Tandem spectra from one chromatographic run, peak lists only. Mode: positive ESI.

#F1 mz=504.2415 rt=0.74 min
84.0806 4
191.0766 24
200.0405 100
368.1280 21
390.1040 8

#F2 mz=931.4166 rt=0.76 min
158.9640 9
174.9382 6
191.0767 100
192.0795 6
200.0405 8
207.0506 27
216.0152 4
219.0831 45
226.9518 26
235.0565 8
242.9256 14
259.0637 4
327.0515 33
328.0553 4
343.0253 8
355.0591 3
359.1639 21
362.9252 7
368.1279 4
378.9006 5
387.1712 27
390.1093 5
427.1521 11
430.9135 10
446.8860 5
455.1567 34
463.0282 5
498.8992 3
523.1431 5
527.2504 32
531.0115 7
695.3326 3

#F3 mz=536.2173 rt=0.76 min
191.0767 24
200.0406 100
368.1281 16
390.1106 12

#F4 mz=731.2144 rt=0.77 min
90.9763 8
120.0029 5
158.9641 7
186.9120 5
191.0764 100
200.0404 23
207.0504 21
216.0144 12
219.0828 23
223.0245 5
226.9511 16
233.0876 4
235.0567 12
242.9256 9
254.8990 57
290.0107 6
322.8863 83
323.0562 4
327.0509 9
336.0152 8
355.0586 4
359.1644 69
362.9245 5
375.1380 5
387.1678 6
390.8742 19
427.1511 25
443.1258 5
455.1585 4
458.8598 23
526.8461 18
527.2502 59

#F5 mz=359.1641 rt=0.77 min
62.9817 45
134.0187 9
160.0349 3
187.0819 13
191.0768 100
207.0510 7
213.0611 5
223.0250 8
244.1396 11
341.1558 8
359.1666 69

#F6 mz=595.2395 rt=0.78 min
120.0030 16
186.9122 18
254.8995 100
255.9784 10
322.8870 90
359.1661 14
390.8748 12
458.8608 8

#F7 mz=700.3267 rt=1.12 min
84.0461 7
101.0730 5
120.0680 9
129.0682 3
174.0913 22
200.1072 4
209.0963 4
217.0975 4
217.1236 39
228.1019 3
239.1194 11
257.1306 27
267.1156 10
285.0876 7
285.1266 92
310.1549 5
311.1437 8
327.1749 13
328.1662 9
338.1538 9
339.1385 14
345.1877 6
356.1097 6
356.1651 89
373.1929 37
396.1619 7
399.1949 3
438.2203 4
439.2019 4
449.1922 4
456.2315 15
466.2178 12
467.2004 9
484.2270 100
581.2791 3

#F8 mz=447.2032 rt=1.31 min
86.0963 4
158.0262 4
176.0368 4
210.0814 12
212.0368 6
224.0971 10
226.1127 100
230.0475 9
289.1211 5
317.1157 16

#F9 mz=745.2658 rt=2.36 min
84.0454 8
86.0976 21
102.0566 9
153.0683 9
171.0792 27
173.1312 34
181.0637 15
199.0746 42
201.1269 11
217.0843 5
233.1516 5
279.0439 7
282.1147 6
292.0997 7
297.0539 19
300.1241 8
310.1095 21
320.1859 5
328.1201 78
369.1466 5
379.1313 7
387.1593 10
397.1435 100
408.0866 5
415.1539 47
426.0993 50
482.2345 14
495.1216 30
500.2420 5
510.2282 41
513.1332 16
528.2400 14
580.2145 6
608.2086 16
629.2843 5
647.2987 13

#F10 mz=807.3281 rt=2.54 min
157.0968 8
185.0919 15
227.0660 3
235.0924 15
245.0766 6
287.0872 7
314.1343 4
323.0869 5
332.1447 100
341.0976 3
386.1557 3
422.1554 5
431.2124 4
476.1858 5
675.2780 3

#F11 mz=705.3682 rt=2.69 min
84.0455 7
86.0976 11
95.0615 7
101.0722 8
110.0727 13
136.0888 51
147.0783 7
164.0842 23
181.1115 7
186.0901 8
217.1201 5
227.1063 4
244.1333 45
249.1028 8
253.1688 4
264.1494 9
271.1806 4
274.1337 9
275.1190 13
292.1457 67
299.1777 8
306.1245 7
332.1436 4
349.1679 70
373.2035 5
417.2323 5
434.2590 53
445.2293 5
462.2543 100
492.9601 3
559.3066 3

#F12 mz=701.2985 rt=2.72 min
86.0980 6
110.0727 4
128.9451 4
157.1005 11
185.0962 20
235.0979 16
243.1029 16
266.1306 5
271.0997 42
314.1409 5
332.1535 100
370.1696 13
381.2813 4
412.4539 5
467.7341 4

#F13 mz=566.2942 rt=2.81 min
86.0969 6
110.0720 100
156.0782 6
199.1097 12
209.1056 12
227.1158 62
312.1961 4
449.2561 3
477.2511 6
566.3005 18

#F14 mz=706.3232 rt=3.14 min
216.1027 6
217.0867 5
226.1237 12
234.1134 3
251.1268 10
279.1229 4
323.1787 5
331.1689 24
428.1228 3
428.1535 5
428.2244 100

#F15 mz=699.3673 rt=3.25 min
84.0820 6
86.0975 14
110.0729 7
126.1294 6
127.0883 7
139.9802 5
155.0840 22
169.1349 6
183.1525 14
186.1261 13
197.1311 7
211.1483 39
226.1235 15
243.1123 8
256.1332 7
259.0979 6
284.1300 84
300.1592 6
310.2155 9
369.2207 20
373.1823 13
397.2179 40
424.2632 9
486.2651 100
699.3685 7

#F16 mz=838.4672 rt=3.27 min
171.1123 4
173.1279 3
180.1132 4
181.0965 8
183.1492 5
195.1122 5
199.1065 6
208.1076 15
209.0914 5
226.1183 6
252.1329 3
268.1658 4
276.1711 9
278.1496 18
280.1662 4
284.1241 5
296.1603 14
321.1917 7
322.1756 14
339.2024 11
367.2325 5
377.2185 6
391.2347 8
395.2286 10
403.2189 12
419.2303 4
482.2592 6
500.2708 100
599.3163 12
613.3521 4
617.3302 6
698.3868 12
820.4526 18
838.4627 36

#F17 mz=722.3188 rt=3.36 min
195.1169 3
203.1226 3
212.1445 3
216.1030 5
217.0873 3
226.1240 12
267.1224 6
295.1183 4
323.1792 9
328.1733 7
331.1690 22
341.1888 3
392.1749 7
410.2132 4
428.1541 6
428.2251 100

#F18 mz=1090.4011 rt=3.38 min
171.0776 34
173.1298 65
201.1250 24
219.0818 41
229.1206 15
247.0769 16
254.1159 38
261.0936 12
264.1003 46
282.1111 28
300.1224 14
316.1532 90
367.1276 13
371.1977 13
376.1210 16
393.1454 24
399.1907 13
411.1557 25
528.2382 12
546.2499 13
558.2279 14
576.2401 26
645.2579 14
657.2219 14
675.2346 18
677.2869 16
728.2969 16
746.3080 29
792.3141 30
857.3414 28
875.3532 44
890.2903 13
973.3292 23
974.4227 27
992.4333 100
1090.4102 91

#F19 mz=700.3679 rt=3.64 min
147.0788 13
169.1364 18
197.1318 9
227.1069 4
233.1326 16
244.1027 5
244.1335 100
261.1280 7
294.1871 4
407.2003 3
504.2546 22

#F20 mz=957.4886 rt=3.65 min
127.0861 5
155.0811 21
186.1234 8
187.0709 3
197.1283 4
229.1174 4
231.0973 3
243.1335 4
256.1289 10
284.1241 100
300.1555 8
301.1502 3
369.2131 30
383.1923 4
397.2090 59
468.2812 10
496.2757 26
497.2344 4
593.2928 5
610.3195 13
625.3185 17
643.3285 8
692.3598 3
709.3865 14
726.3652 5
744.3765 81
838.4293 7
957.4857 19

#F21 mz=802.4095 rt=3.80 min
93.0450 3
110.0719 100
116.0708 5
129.1027 4
132.8349 3
156.0781 12
166.0618 4
169.1347 61
197.1293 9
223.1572 12
230.1152 7
235.1211 48
251.1525 19
253.1319 41
282.2205 6
291.9374 5
338.1379 31
366.2144 5
409.2135 34
437.2079 50
501.2253 5
550.2912 15
659.3566 20
687.3535 43
705.3595 9
802.4180 92

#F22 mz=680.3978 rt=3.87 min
86.0963 10
183.1491 4
211.1445 3
217.1185 26
296.1608 10
314.1712 100
391.2351 4
419.2296 6
427.2560 11
617.3281 4
635.3397 4

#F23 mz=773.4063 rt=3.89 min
86.0964 31
87.0995 8
121.0284 20
167.0342 18
178.0242 7
181.0975 12
186.0759 14
199.1063 10
203.1028 11
212.1031 22
213.1082 15
215.1401 20
216.0995 8
243.1345 57
244.0928 14
244.1376 16
274.0931 52
317.1470 60
318.1501 50
319.1511 33
357.2210 15
358.2239 10
373.1328 9
513.2606 10
545.2950 19
630.3254 10
656.3475 15
657.3215 17
674.3510 35
755.4109 29
756.3941 24
773.4153 100

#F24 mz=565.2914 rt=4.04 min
104.0525 8
106.0483 14
130.0860 4
175.1077 5
185.0922 11
186.0953 7
203.1021 6
204.1055 3
229.1548 100
230.1580 89
231.1601 24
232.1627 11
318.1302 4
319.1336 3
362.1940 5
363.1955 8

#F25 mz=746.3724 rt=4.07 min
86.0974 6
120.0828 8
159.1160 9
169.0998 4
187.1109 4
217.1378 21
244.1325 5
244.1679 3
245.1183 100
258.1479 6
316.1697 6
355.2038 7
392.1886 5
489.2444 30
502.2736 6
560.2825 7

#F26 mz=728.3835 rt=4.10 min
86.0976 12
102.0564 4
127.0883 4
155.0839 29
187.1097 4
197.1315 5
215.1423 6
231.1750 5
243.1366 4
256.1332 10
284.1297 99
300.1609 8
369.2205 27
397.2163 47
496.2826 4
498.2274 4
514.2965 100
611.3162 7

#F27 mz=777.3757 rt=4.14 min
319.1753 6
347.1703 7
348.1542 5
349.1493 10
365.1805 10
428.2163 6
452.2162 4
462.2347 66
521.2349 5
549.2329 3
567.2441 5
575.3191 83
649.3865 3
664.2942 26
678.2987 4
777.3816 100

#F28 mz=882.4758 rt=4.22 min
98.0601 4
171.1131 4
173.1286 6
181.0977 9
183.1497 6
199.1082 8
208.1086 16
209.0930 4
211.1447 4
226.1197 6
249.1271 5
268.1668 7
276.1719 10
278.1511 18
280.1667 6
296.1622 15
298.1775 4
321.1939 6
322.1778 13
339.2039 14
351.2038 11
367.2354 7
377.2212 5
391.2368 7
395.2318 8
419.2317 5
447.2285 10
544.2821 100
556.3177 5
599.3223 13
617.3335 5
657.3699 4
698.3887 13
733.4212 4
864.4666 17
882.4788 33

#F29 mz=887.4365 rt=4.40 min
167.0814 7
184.1078 10
195.0763 5
212.1029 50
229.1547 100
281.0767 5
309.1463 4
343.1965 4
394.1615 5
423.2241 3
440.2500 93
527.2438 5
755.3873 8

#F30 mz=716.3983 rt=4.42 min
84.0452 5
86.0977 6
98.0612 4
101.0716 4
115.0884 10
136.0777 16
169.1365 18
183.1521 8
197.1318 19
198.1269 12
211.1484 4
217.1355 4
226.0957 4
226.1227 58
233.1324 12
242.1546 14
243.1386 12
244.1332 6
260.1649 12
261.1279 7
278.1536 5
325.1922 4
340.1923 15
342.1851 4
357.2200 100
360.1999 6
389.1889 5
415.2285 8
462.2386 3
520.2860 13
575.3250 4
585.3114 3
617.3388 5
716.4090 49

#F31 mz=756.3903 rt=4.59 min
183.1495 3
215.1393 2
229.1558 5
244.1296 3
315.1318 2
326.2083 3
336.1538 5
431.7347 2
435.2262 6
443.0021 2
459.2238 3
510.2690 2
556.2759 19
595.3234 12
611.3168 6
613.2990 11
639.3132 4
657.3247 58
712.3678 4
756.3925 100

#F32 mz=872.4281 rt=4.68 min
97.0440 5
97.0512 4
245.1131 9
463.2328 4
489.2362 4
532.2535 9
533.2535 14
615.3283 5
616.3276 18
630.3071 3
674.3224 3
675.3201 18
676.3126 38
700.3407 14
701.3447 70
746.3738 5
758.3970 8
759.3887 24
772.3220 4
773.3294 60
784.4182 47
789.3512 16
790.3560 100
856.4029 59

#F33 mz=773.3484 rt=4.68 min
120.0798 6
141.1016 5
169.0966 4
185.1639 8
213.1590 7
217.1326 16
218.1358 8
245.1124 100
246.1153 34
316.1656 4
317.1662 4
354.1769 6
392.1818 4
393.1865 5
403.2680 7
462.2311 4
483.2198 24
489.2336 18
490.2366 31
501.3211 5
511.2150 15
519.2255 4
528.3170 5
529.2245 8
529.3200 7
546.3259 14
560.2672 4
561.2744 10
608.2662 4
610.2861 4
626.2784 32
628.3831 4
629.3642 5
657.3595 5
674.3834 53
773.3397 58

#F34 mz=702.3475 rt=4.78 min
86.0973 5
110.0723 4
112.9202 3
115.0878 4
120.0817 7
141.1038 5
143.0832 5
169.0993 4
183.1518 5
214.1210 4
217.1374 27
245.1177 100
311.1800 3
316.1692 3
371.1148 3
392.1859 5
489.2425 23
560.2837 10
640.8922 3

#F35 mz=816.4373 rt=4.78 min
128.1068 8
133.0607 4
213.0871 7
215.1391 10
218.1385 4
230.1136 100
243.1338 26
257.1493 16
285.1445 49
293.1498 7
311.1604 11
321.1443 12
329.1808 8
339.1548 11
356.2168 15
362.1375 3
378.1404 4
398.2285 31
434.2277 13
452.2382 14
455.2854 8
470.2484 3
488.2581 7
497.2949 17
533.2951 9
551.3055 7
587.3264 10

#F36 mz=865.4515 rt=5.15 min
98.0596 6
171.1127 8
173.1279 6
181.0972 11
183.1128 5
183.1492 7
195.1126 6
199.1075 10
201.1235 5
211.1433 5
244.1302 8
249.1271 6
252.1345 6
268.1661 27
278.1504 100
280.1660 7
294.1814 6
296.1609 35
323.2078 6
349.2231 10
351.2034 4
367.2348 13
377.2190 15
391.2355 37
395.2297 11
419.2299 22
447.2283 11
488.2848 8
526.2690 17
544.2806 100
571.3262 5
573.3030 5
599.3194 66
617.3298 19
670.3946 10
698.3868 51

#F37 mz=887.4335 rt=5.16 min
298.1770 1
435.2213 2
510.2581 2
556.2755 3
566.2593 4
567.2869 2
595.3157 2
611.3170 7
613.2950 6
639.3055 2
657.3218 12
666.3587 3
679.3453 1
710.3831 9
712.3625 3
738.3834 2
756.3884 21
789.5099 2
843.4073 4
887.4299 100

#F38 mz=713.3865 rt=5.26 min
86.0973 5
96.0748 3
98.0977 10
123.9205 3
126.1298 13
197.1683 33
217.1374 25
225.1640 53
230.1184 4
245.1178 100
322.2194 11
376.0678 3
392.1853 4
410.4433 4
441.2944 7
469.2893 13
489.2437 24
553.2675 4
567.1818 4

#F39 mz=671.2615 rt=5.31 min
86.0964 7
110.0720 5
183.1495 7
199.0710 6
211.1451 12
223.1570 7
229.1554 16
251.1523 8
267.0673 12
270.0472 4
272.0601 8
295.0600 4
296.1264 7
300.0568 10
321.1147 10
328.0515 18
338.1403 4
365.1280 4
366.1330 4
369.1164 6
384.1375 6
395.0959 11
402.1508 6
413.1343 4
415.2001 5
423.1132 14
449.3964 3
452.1882 5
480.1839 30
510.1965 7
526.1884 15
536.1958 9
538.2138 6
554.1882 6
581.2682 8
582.2037 100

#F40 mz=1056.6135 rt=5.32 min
125.1568 5
133.0008 5
154.9132 5
169.1339 25
197.1277 19
217.1335 12
279.1737 10
376.2256 19
473.2780 88
572.3467 100
1056.6021 10

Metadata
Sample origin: Escherichia coli
MS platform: Orbitrap ID-X
Preparation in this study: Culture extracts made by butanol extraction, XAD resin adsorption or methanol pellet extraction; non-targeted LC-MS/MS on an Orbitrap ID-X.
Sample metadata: medium: LB; method: Orbitrap ID-X LC-MS/MS; extract: methanol pellet extraction
Dataset: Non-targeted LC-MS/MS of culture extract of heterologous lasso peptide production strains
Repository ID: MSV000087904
